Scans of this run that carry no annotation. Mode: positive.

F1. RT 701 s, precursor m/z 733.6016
# MZ|int
135.1266|13
162.9720|23
163.1566|15
177.0795|15
183.0486|14
184.0797|12
193.1584|13
203.1778|17
293.2057|14
295.2290|30
296.2318|14
339.1761|12
461.2160|15
461.3619|11
544.3552|14
593.5347|14
597.4811|19
601.5035|12
611.9796|13
648.9748|12
668.9308|16
668.9988|17
690.4723|11
704.3423|13
717.5591|17
731.5554|45
731.5902|36
733.6016|100

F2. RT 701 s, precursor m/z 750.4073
# MZ|int
120.9665|7
213.0175|6
341.0241|6
353.2432|7
356.2210|6
429.0756|6
494.3148|10
515.3199|7
529.0267|6
605.2231|6
611.4728|5
620.9728|7
659.2964|7
679.4279|6
693.4395|5
694.3207|6
709.3773|100
709.4969|6
710.3870|65
710.5914|5
711.3823|42
712.3840|12
713.3785|8
746.6401|6
747.6375|7
748.4660|7
748.5215|10
748.7197|5

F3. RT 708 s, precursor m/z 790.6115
# MZ|int
198.9664|12
262.0753|13
272.0191|8
293.1046|10
354.2144|7
420.2576|22
421.2752|7
423.1369|6
498.3169|7
500.3590|7
541.3114|10
541.4286|7
577.5214|6
611.0111|11
647.6008|13
659.3181|9
697.4138|6
713.2961|12
714.9822|7
722.6290|100
723.4873|10
723.6285|11
741.4495|14
742.5469|7
743.3777|6
771.0252|7
787.6093|8
788.2275|12

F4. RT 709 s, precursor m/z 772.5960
# MZ|int
184.0774|7
185.0800|7
187.0060|8
194.0267|10
194.9984|10
205.0150|12
430.0249|8
447.3406|8
462.2032|10
477.3344|7
557.0337|9
593.0178|7
672.7151|8
691.9579|7
694.9467|6
704.5144|6
704.6085|100
705.6146|37
706.6185|25
712.5407|6
731.6086|9
732.5912|11
733.5913|18
757.3593|8
768.5973|6
769.2754|7
769.6432|6
770.5933|5

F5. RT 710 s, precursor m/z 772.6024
# MZ|int
184.0779|6
188.1502|5
198.9782|4
293.2076|5
309.0111|5
310.2126|6
355.3155|6
530.4232|5
567.1885|6
575.4989|6
599.4936|7
611.4706|5
633.1510|5
704.5128|8
704.6098|100
705.0129|5
705.6133|86
706.6071|21
707.6134|10
709.3453|5
726.5908|10
727.5977|4
731.5950|7
733.5860|7
734.5771|4
736.6096|5
769.2480|4
769.4471|5

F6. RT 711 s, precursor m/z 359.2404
# MZ|int
243.9090|11
251.0894|12
327.3023|11
357.2176|14
359.2437|100

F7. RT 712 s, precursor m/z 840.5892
# MZ|int
147.1208|8
158.9675|16
174.9532|16
287.1946|9
340.2604|7
407.3239|11
436.3311|7
472.3588|6
487.3109|12
523.4549|9
575.4992|7
593.5947|6
600.5016|8
675.4644|9
680.2012|12
695.1033|10
704.5178|6
704.6290|100
705.5356|7
705.6166|68
706.6208|25
707.5751|8
719.4888|8
762.5768|10
773.0160|9
775.6276|11
778.5525|10
838.3505|6

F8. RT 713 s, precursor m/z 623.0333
# MZ|int
186.9696|26
203.9941|12
233.9067|11
249.9165|10
255.0249|10
288.0071|10
290.7528|13
290.9927|12
311.9385|12
329.9461|12
333.9661|11
351.9832|13
371.9884|10
403.0241|13
411.9965|13
415.9643|22
416.9578|22
455.9835|23
456.0259|11
475.9901|15
476.9878|12
477.9916|25
540.0045|100
558.0171|37
602.0366|10
604.5740|11
620.3782|18
623.0386|94

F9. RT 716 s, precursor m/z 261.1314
# MZ|int
192.8683|4
203.0924|9
206.1145|5
217.1757|5
220.8716|12
221.8828|8
223.8759|5
259.1093|6
261.1301|100

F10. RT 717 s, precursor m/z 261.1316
# MZ|int
132.0517|11
154.9888|5
156.9806|13
174.8614|7
176.1217|15
185.8790|7
216.8818|10
233.1338|11
259.1149|8
261.1285|100

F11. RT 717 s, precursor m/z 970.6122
# MZ|int
123.1199|12
161.0570|14
167.9934|100
168.9886|9
169.9975|16
190.0593|10
226.9594|11
235.9860|11
287.2704|12
308.1153|12
341.3113|8
347.1189|7
355.1768|16
365.7203|6
448.1217|11
488.9487|9
490.2166|10
518.9422|6
571.4130|8
709.0421|5
743.4271|9
769.3123|7
832.3300|7
900.9932|11
903.4586|6
904.9848|6
967.6310|16
968.3703|6

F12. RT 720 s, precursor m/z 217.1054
# MZ|int
107.0767|15
161.1100|5
217.1063|100

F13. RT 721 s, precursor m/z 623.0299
# MZ|int
142.9401|9
169.0837|10
183.9443|12
229.9855|8
269.9426|7
274.9262|9
290.9526|11
331.9521|15
333.9702|9
348.9595|8
353.9594|21
376.2668|7
393.9707|26
413.9742|18
416.1811|13
416.8979|10
455.9987|28
476.0128|10
477.9912|25
501.0878|9
540.0035|100
541.0076|17
557.3015|8
558.0035|20
604.5806|11
620.6341|11
621.1765|8
623.0335|78

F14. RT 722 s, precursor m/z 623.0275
# MZ|int
228.9763|11
273.2281|13
286.9897|11
287.9596|12
288.9337|11
291.9391|13
311.3011|10
311.9795|11
333.9477|10
338.3564|11
349.9579|9
351.9567|20
354.9462|19
391.9962|10
393.9719|20
415.9967|11
416.9443|9
432.2089|12
455.9927|28
477.9779|18
478.9996|11
479.0387|14
540.0044|81
540.9945|15
557.9806|14
558.0173|21
621.4400|18
623.0300|100

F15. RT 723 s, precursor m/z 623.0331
# MZ|int
207.9842|11
236.9979|8
253.2230|8
269.9454|10
287.9541|17
288.1540|10
288.9260|8
291.9373|8
332.9278|11
333.9683|9
342.9716|9
351.9746|14
391.9695|9
393.9719|17
395.9508|8
415.9836|13
432.0012|10
455.9854|11
476.0038|12
477.9972|45
489.2662|9
493.9991|10
537.9023|8
540.0044|59
558.0030|21
621.3905|13
621.4421|8
623.0295|100

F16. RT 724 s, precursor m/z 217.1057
# MZ|int
109.0737|10
133.9341|10
138.0954|10
157.9630|10
176.1233|13
178.1523|9
189.1262|14
199.1252|9
201.1312|4
217.1074|100

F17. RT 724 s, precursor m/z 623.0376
# MZ|int
125.9920|18
168.0013|14
190.9733|12
227.9894|13
269.9374|11
274.9265|21
290.9330|13
311.9415|11
329.9718|11
349.9665|10
354.9558|13
393.9713|11
413.9766|17
415.9665|24
416.9885|24
455.9802|21
457.9944|22
475.9979|29
477.9860|39
478.9883|11
540.0069|87
558.0135|34
559.0231|12
620.5261|13
620.6475|12
621.4479|12
621.5358|17
623.0329|100

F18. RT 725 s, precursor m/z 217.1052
# MZ|int
97.0690|14
100.9601|9
118.9671|7
147.0857|9
160.0867|3
175.1183|9
176.1135|8
186.1111|9
201.1150|8
217.1050|100

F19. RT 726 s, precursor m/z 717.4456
# MZ|int
124.9336|8
133.0994|10
162.1301|9
233.1161|10
262.2183|9
282.2568|10
313.2990|9
343.0035|11
358.9075|8
375.1397|8
404.9639|9
421.1608|9
427.2256|10
437.2062|28
453.9125|8
461.1884|15
461.2280|35
461.3127|11
462.2084|8
463.2147|12
574.4766|7
600.4966|15
616.4853|10
621.4720|8
622.4723|8
671.3622|10
715.4420|8
717.4481|100

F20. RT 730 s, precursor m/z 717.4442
# MZ|int
120.9693|14
124.9598|24
133.0972|14
137.1248|14
142.9449|29
259.2010|13
264.2409|19
282.2847|15
305.2464|16
308.2962|18
323.1716|17
335.1305|18
337.2680|14
437.2019|36
438.2218|23
461.2066|70
573.5020|16
574.4788|14
574.5224|13
575.4969|55
577.5063|26
578.5162|18
621.4839|14
621.5217|24
699.3505|20
715.4463|13
715.5754|26
717.4542|100

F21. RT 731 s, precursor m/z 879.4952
# MZ|int
97.1060|2
216.9318|2
283.0182|16
286.9913|100
287.0850|2
287.9915|5
288.9977|4
305.0017|5
305.9809|2
461.2047|5
566.1661|2
575.4935|4
593.5521|2
601.2916|4
601.5259|3
621.4796|3
623.2469|4
717.4443|2
876.7922|2
879.4941|61

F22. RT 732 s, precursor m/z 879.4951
# MZ|int
268.9757|4
283.0177|17
284.0096|3
286.9892|100
287.9874|5
289.0000|2
305.0000|6
306.0018|3
306.9635|2
461.2085|3
575.5073|4
614.7291|2
619.4744|3
623.2675|2
875.6329|2
877.4683|5

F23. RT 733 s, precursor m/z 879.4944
# MZ|int
200.9526|2
226.9458|2
267.9852|2
268.9810|3
283.0198|17
284.0209|4
285.0217|3
286.9902|100
287.9930|8
303.9807|2
305.0011|11
336.9253|2
340.2459|2
346.7855|2
461.2007|3
599.2520|2
600.2409|2
601.2735|6
610.6058|2
623.2675|3
703.8610|2
741.3867|2
760.4608|2
879.4994|56

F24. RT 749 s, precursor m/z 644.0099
# MZ|int
188.9181|10
212.9218|8
214.9028|6
214.9163|7
218.9837|10
230.8844|9
284.9204|11
295.9077|7
319.7959|9
321.8409|7
339.2258|8
343.9922|7
365.7641|6
417.6662|8
432.7697|11
448.7848|8
458.9461|7
492.6698|7
499.5018|8
514.0047|6
519.4708|7
565.6634|8
575.9987|7
582.0035|7
600.7578|8
635.0888|12
636.6265|7
644.0048|100

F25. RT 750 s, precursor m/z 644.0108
# MZ|int
170.9277|12
186.9284|10
189.9364|12
204.8775|10
214.9117|21
226.8949|10
230.8888|9
246.8671|7
264.8726|9
274.7964|7
332.8261|10
340.2895|7
345.9044|9
357.1669|11
403.7949|10
405.9368|7
412.9419|8
422.4978|9
424.8210|7
436.8112|8
479.7909|13
517.7629|7
550.6816|8
557.6632|9
598.7817|7
602.0098|11
622.0248|12
644.0053|100

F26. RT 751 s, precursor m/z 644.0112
# MZ|int
171.9233|12
177.0094|8
178.8891|8
214.9261|7
238.8059|7
248.9031|16
251.9420|7
264.8820|7
266.9036|8
293.8640|9
304.8353|11
308.9849|7
315.8197|8
335.0136|7
336.8423|7
360.7679|7
410.2747|8
430.7469|8
432.7205|7
433.7117|9
508.3707|7
512.7397|7
538.3233|10
602.0375|8
607.7737|8
622.0231|11
641.0009|12
644.0056|100

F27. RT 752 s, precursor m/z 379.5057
# MZ|int
113.9644|12
115.9589|100
117.9552|12
133.9713|57
157.9688|14
190.8697|14
208.8880|13
223.8520|12
231.9086|13
248.9145|26
250.8311|15
275.9599|12
277.9579|22
278.8705|16
290.9649|13
296.8490|19
309.9977|23
311.9405|17
312.9268|12
313.1111|12
315.8535|14
329.9613|12
331.2179|38
339.0035|26
339.2099|13
351.9662|13
355.1974|15
363.7726|12

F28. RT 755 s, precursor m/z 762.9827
# MZ|int
172.8612|9
214.9016|9
329.9596|12
358.7868|10
394.8042|11
416.8248|8
478.0175|10
484.9133|10
540.0002|22
541.2258|9
576.4100|9
576.8498|10
602.0220|41
603.8686|9
610.7618|9
622.0240|15
661.2450|10
677.9630|100
678.9363|22
678.9790|16
695.9686|59
696.9906|17
701.9335|12
705.9800|23
720.9298|9
721.9288|32
721.9608|40
739.9614|22

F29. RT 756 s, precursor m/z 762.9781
# MZ|int
126.0598|20
266.9207|16
393.9937|21
478.0081|17
479.0133|15
532.8995|16
539.9842|22
540.0316|15
571.8188|19
601.9907|32
602.0551|47
609.9871|13
622.0093|21
675.7505|16
677.9658|100
678.9828|24
679.9463|17
685.9628|15
694.9469|13
695.9167|18
695.9720|65
696.9539|14
701.9550|15
721.9453|92
722.9202|27
722.9646|19
723.9579|14
739.9282|50

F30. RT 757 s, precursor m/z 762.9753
# MZ|int
260.8940|15
316.9334|15
371.9448|15
405.8557|15
407.9442|14
436.2003|15
455.9942|16
457.9862|14
477.9821|22
502.0022|28
519.9959|15
528.6838|17
540.0103|25
549.9424|17
582.0566|15
601.8247|15
602.0228|52
622.0307|19
637.9337|14
675.9592|14
676.9546|19
677.9392|66
677.9940|76
678.9453|22
695.9700|41
721.9473|100
739.9698|60
740.9938|29

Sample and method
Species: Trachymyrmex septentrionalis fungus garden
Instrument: maXis
This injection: material: fungus garden; method: C18 UHPLC, maXis Q-TOF ESI; extract: DCM:MeOH 2:1
Study: 20180213 NSF FGA metadata MassIVE
